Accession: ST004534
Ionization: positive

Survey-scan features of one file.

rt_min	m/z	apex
0.08	315.345	1.9e4
0.10	332.176	3.6e4
0.10	349.213	2.0e4
0.10	310.283	1.7e4
0.11	304.438	3.4e4
0.11	301.162	2.5e4
0.11	304.217	2.1e4
0.11	345.229	1.7e4
0.12	307.163	2.3e4
0.12	337.357	2.2e4
0.12	300.336	1.7e4
0.13	332.490	3.6e4
0.13	342.335	2.4e4
0.13	319.214	1.8e4
0.17	304.355	4.5e4
0.17	311.125	2.5e4
0.18	304.257	4.9e4
0.22	399.358	5.8e5
0.22	386.275	9.2e4
0.22	358.245	8.5e4
0.22	360.151	4.0e4
0.22	377.010	2.6e4
0.22	374.341	2.5e4
0.22	351.308	2.5e4
0.22	359.346	2.2e4
0.22	394.111	1.9e4
0.22	356.264	1.8e4
0.23	389.397	8.5e5
0.23	365.157	2.5e5
0.23	379.173	1.1e5
0.23	386.399	4.9e4
0.23	358.396	4.2e4
0.23	395.332	4.0e4
0.23	385.146	3.9e4
0.23	369.063	3.7e4
0.23	353.113	3.1e4
0.23	392.346	3.1e4
0.23	388.282	3.0e4
0.23	371.297	2.9e4
0.23	350.166	2.8e4
0.23	387.328	2.7e4
0.23	362.038	2.3e4
0.23	398.437	1.9e4
0.23	376.066	1.8e4
0.23	369.166	1.7e4
0.24	369.383	3.9e5
0.24	352.321	2.9e5
0.24	366.298	2.9e5
0.24	358.308	1.4e5
0.24	369.428	1.2e5
0.24	366.372	1.1e5
0.24	390.276	1.1e5
0.24	353.296	7.0e4
0.24	362.243	4.8e4
0.24	367.366	4.5e4
0.24	368.388	4.1e4
0.24	395.368	4.1e4
0.24	359.208	3.9e4
0.24	378.727	3.6e4
0.24	357.068	3.6e4
0.24	351.214	3.5e4
0.24	388.341	3.2e4
0.24	354.298	3.1e4
0.24	351.022	3.1e4
0.24	376.962	2.3e4
0.24	386.379	2.3e4
0.24	363.288	2.1e4
0.24	395.241	2.0e4
0.24	385.176	1.7e4
0.25	370.243	2.8e5
0.25	381.332	1.1e5
0.25	377.301	1.0e5
0.25	387.311	8.2e4
0.25	364.223	7.3e4
0.25	378.348	4.0e4
0.25	375.199	4.0e4
0.25	378.201	3.9e4
0.25	373.295	3.8e4
0.25	356.276	3.7e4
0.25	362.280	3.2e4
0.25	357.262	3.1e4
0.25	375.174	2.8e4
0.25	379.300	2.3e4
0.25	363.141	2.2e4
0.25	362.195	2.2e4
0.25	359.279	1.8e4
0.25	372.287	1.7e4
0.27	358.228	3.8e5
0.27	389.291	3.3e5
0.27	391.231	1.8e5
0.27	377.195	6.4e4
0.27	372.102	6.3e4
0.27	396.395	5.0e4
0.27	399.309	5.0e4
0.27	391.300	4.4e4
0.27	394.192	4.1e4
0.27	396.432	4.0e4
0.27	383.277	3.3e4
0.27	373.004	3.0e4
0.27	364.182	3.0e4
0.27	374.243	2.7e4
0.27	380.999	2.7e4
0.27	374.378	2.1e4
0.27	399.061	1.9e4
0.27	390.322	1.9e4
0.27	379.135	1.7e4
0.28	360.362	5.2e6
0.28	385.292	8.3e5
0.28	384.306	1.8e5
0.28	370.295	1.2e5
0.28	375.306	8.6e4
0.28	394.367	6.8e4
0.28	399.177	4.2e4
0.28	355.233	3.1e4
0.28	391.173	3.0e4
0.28	354.372	2.3e4
0.28	390.259	1.9e4
0.28	351.337	1.7e4
0.29	371.327	1.0e6
0.29	356.389	5.5e5
0.29	392.313	3.5e5
0.29	372.347	2.6e5
0.29	395.292	2.5e5
0.29	361.220	2.0e5
0.29	364.248	2.0e5
0.29	375.249	1.2e5
0.29	356.352	1.1e5
0.29	363.199	8.9e4
0.29	386.326	7.7e4
0.29	375.275	7.2e4
0.29	384.335	7.1e4
0.29	364.315	6.1e4
0.29	356.070	5.2e4
0.29	382.210	4.7e4
0.29	384.144	4.3e4
0.29	367.209	3.3e4
0.29	360.020	2.8e4
0.29	373.222	2.6e4
0.29	363.373	2.4e4
0.30	376.259	3.8e7
0.30	398.241	2.3e7
0.30	369.351	1.8e7
0.30	381.297	1.5e7
0.30	353.266	1.4e7
0.30	393.286	8.5e6
0.30	359.316	4.5e6
0.30	360.324	3.2e6
0.30	388.394	2.8e6
0.30	359.371	1.4e6
0.30	397.271	1.4e6
0.30	395.277	1.1e6
0.30	383.316	6.2e5
0.30	397.292	2.8e5
0.30	373.247	1.4e5
0.30	367.246	1.1e5
0.30	386.351	6.6e4
0.30	363.275	6.0e4
0.30	389.015	5.1e4
0.30	379.318	4.3e4
0.30	354.410	3.7e4
0.30	353.000	2.6e4
0.30	373.196	2.4e4
0.30	351.288	2.3e4
0.30	380.176	2.2e4
0.30	374.280	2.1e4
0.30	367.034	2.1e4
0.30	366.238	1.9e4
0.30	361.015	1.9e4
0.30	362.303	1.9e4
0.31	371.358	8.7e5
0.31	365.105	2.1e5
0.31	391.342	1.2e5
0.31	355.342	5.8e4
0.31	378.226	5.5e4
0.31	362.268	5.2e4
0.31	367.066	4.7e4
0.31	354.240	4.5e4
0.31	378.298	3.1e4
0.31	360.957	3.0e4
0.31	367.174	2.8e4
0.31	382.256	2.7e4
0.31	358.295	2.5e4
0.31	362.958	2.5e4
0.31	366.265	2.2e4
0.31	394.174	2.2e4
0.31	363.251	2.1e4
0.31	355.151	1.8e4
0.33	365.278	6.3e5
0.33	356.288	1.4e5
0.33	392.289	1.3e5
0.33	389.251	1.0e5
0.33	377.322	8.1e4
0.33	350.305	6.3e4
0.33	384.361	5.1e4
0.33	377.168	4.6e4
0.33	375.347	3.1e4
0.33	357.327	2.4e4
0.33	366.225	1.7e4
0.34	396.280	2.6e5
0.34	376.227	2.0e5
0.34	357.240	1.8e5
0.34	377.216	1.6e5
0.34	369.320	8.8e4
0.34	398.205	8.5e4
0.34	353.324	8.3e4
0.34	352.358	6.6e4
0.34	385.257	4.9e4
0.34	353.229	4.2e4
0.34	358.330	3.7e4
0.34	375.235	3.7e4
0.34	389.048	3.1e4
0.34	387.238	3.0e4
0.34	393.251	2.8e4
0.34	358.337	2.6e4
0.34	353.157	2.6e4
0.34	354.093	2.6e4
0.34	397.308	2.5e4
0.34	385.398	2.5e4
0.34	374.327	2.3e4
0.34	359.285	2.1e4
0.34	352.984	2.0e4
0.34	368.249	2.0e4
0.34	398.187	2.0e4
0.34	368.352	1.9e4
0.34	387.193	1.9e4
0.34	391.317	1.8e4
0.35	376.342	1.2e6
0.35	361.327	7.6e5
0.35	355.272	3.6e5
0.35	390.296	2.2e5
0.35	383.141	1.8e5
0.35	380.337	1.6e5
0.35	361.194	1.3e5
0.35	372.311	1.3e5
0.35	371.315	1.2e5
0.35	360.374	1.0e5
0.35	375.366	4.8e4
0.35	379.354	4.0e4
0.35	373.098	3.7e4
0.35	373.261	3.1e4
0.35	371.279	3.0e4
0.35	360.265	2.4e4
0.35	387.347	2.3e4
0.35	369.123	2.3e4
0.35	382.368	2.2e4
0.35	366.976	1.8e4
0.35	364.175	1.7e4
0.35	387.215	1.7e4
0.40	408.368	1.9e4
0.42	409.162	3.9e4
0.42	421.241	2.9e4
0.42	409.257	2.4e4
0.42	435.368	2.4e4
0.42	404.389	1.8e4
0.43	430.377	1.9e5
0.43	411.347	1.6e5
0.43	438.197	7.2e4
0.43	406.293	3.9e4
0.43	425.276	3.5e4
0.43	423.361	2.8e4
0.43	405.373	2.6e4
0.43	437.256	2.5e4
0.43	411.309	2.3e4
0.43	420.238	2.0e4
0.43	429.260	1.8e4
0.44	423.309	4.1e4
0.44	414.184	2.5e4
0.44	408.388	1.8e4
0.46	405.246	6.0e4
0.46	419.852	5.9e4
0.46	425.136	2.8e4
0.47	400.361	3.7e4
0.47	406.353	2.5e4
0.47	443.332	2.5e4
0.47	408.287	1.9e4
0.47	401.212	1.8e4
0.48	413.275	1.7e5
0.48	409.330	1.3e5
0.48	411.250	7.2e4
0.48	429.298	6.5e4
0.48	439.339	2.4e4
0.48	437.324	2.2e4
0.48	408.208	2.0e4
0.48	404.311	1.9e4
0.48	432.280	1.8e4
0.48	441.209	1.7e4
0.49	427.303	2.9e5
0.49	413.324	2.5e5
0.49	426.358	2.3e5
0.49	430.322	1.1e5
0.49	425.374	1.0e5
0.49	424.363	5.6e4
0.49	440.410	5.0e4
0.49	437.360	4.0e4
0.49	437.235	3.9e4
0.49	440.382	3.7e4
0.49	422.399	3.3e4
0.49	443.303	3.3e4
0.49	415.342	3.1e4
0.49	425.257	2.6e4
0.49	409.292	2.3e4
0.49	410.187	2.3e4
0.49	402.394	2.2e4
0.49	404.278	2.2e4
0.50	429.373	4.6e5
0.50	401.266	1.8e5
0.50	445.293	1.5e5
0.50	401.345	1.2e5
0.50	407.386	7.7e4
0.50	411.272	7.2e4
0.50	425.360	6.7e4
0.50	424.342	5.6e4
0.50	402.360	5.5e4
0.50	403.282	3.9e4
0.50	445.368	3.9e4
0.50	420.333	3.3e4
0.50	419.261	2.2e4
0.50	434.312	1.9e4
0.50	417.160	1.8e4
0.50	408.340	1.8e4
0.50	423.431	1.7e4
0.55	460.256	2.3e4
0.56	471.366	2.5e4
0.56	486.328	1.8e4
0.56	465.215	1.7e4
0.57	485.382	5.0e4
0.57	486.113	2.7e4
0.57	477.358	2.1e4
0.57	473.398	2.0e4
0.59	458.250	3.3e4
0.59	461.384	2.9e4
0.59	455.315	2.7e4
0.59	451.378	2.4e4
0.59	470.332	2.1e4
0.60	459.355	8.2e4
0.60	461.305	4.5e4
0.60	482.296	3.1e4
0.60	463.378	3.1e4
0.60	453.356	3.0e4
0.60	475.254	2.6e4
0.60	480.867	2.4e4
0.60	469.312	2.0e4
0.61	457.350	3.8e5
0.61	470.259	1.1e5
0.61	470.390	4.5e4
0.61	495.344	2.6e4
0.61	453.395	2.6e4
0.61	460.291	2.3e4
0.61	483.329	2.1e4
0.61	477.303	2.1e4
0.61	450.378	1.9e4
0.62	454.302	4.3e4
0.62	456.243	3.6e4
0.62	464.307	3.2e4
0.62	481.313	2.8e4
0.62	459.475	2.2e4
0.62	482.406	1.9e4
0.62	482.245	1.8e4
0.63	468.413	1.0e5
0.63	478.330	8.5e4
0.63	468.337	7.2e4
0.63	454.213	5.1e4
0.63	469.331	4.5e4
0.63	491.319	4.2e4
0.63	452.230	2.7e4
0.63	471.347	2.1e4
0.63	493.280	2.0e4
0.65	463.355	4.2e5
0.65	476.303	7.9e4
0.65	465.371	6.3e4
0.65	496.339	5.7e4
0.65	457.287	5.5e4
0.65	452.196	3.6e4
0.65	465.286	2.8e4
0.65	488.301	2.0e4
0.66	491.247	1.9e5
0.66	490.322	1.0e5
0.66	499.311	6.6e4
0.66	458.472	5.9e4
0.66	471.309	5.4e4
0.66	486.363	4.2e4
0.66	493.242	3.4e4
0.66	482.365	3.0e4
0.66	490.361	2.7e4
0.66	481.223	2.6e4
0.66	469.239	2.3e4
0.66	488.341	1.7e4
0.67	477.379	5.6e5
0.67	467.373	2.3e5
0.67	493.425	1.5e5
0.67	456.338	1.5e5
0.67	469.387	1.4e5
0.67	497.236	9.3e4
0.67	481.389	9.0e4
0.67	465.248	6.5e4
0.67	497.361	4.6e4
0.67	479.278	4.4e4
0.67	461.312	3.8e4
0.67	480.550	3.4e4
0.67	492.403	3.3e4
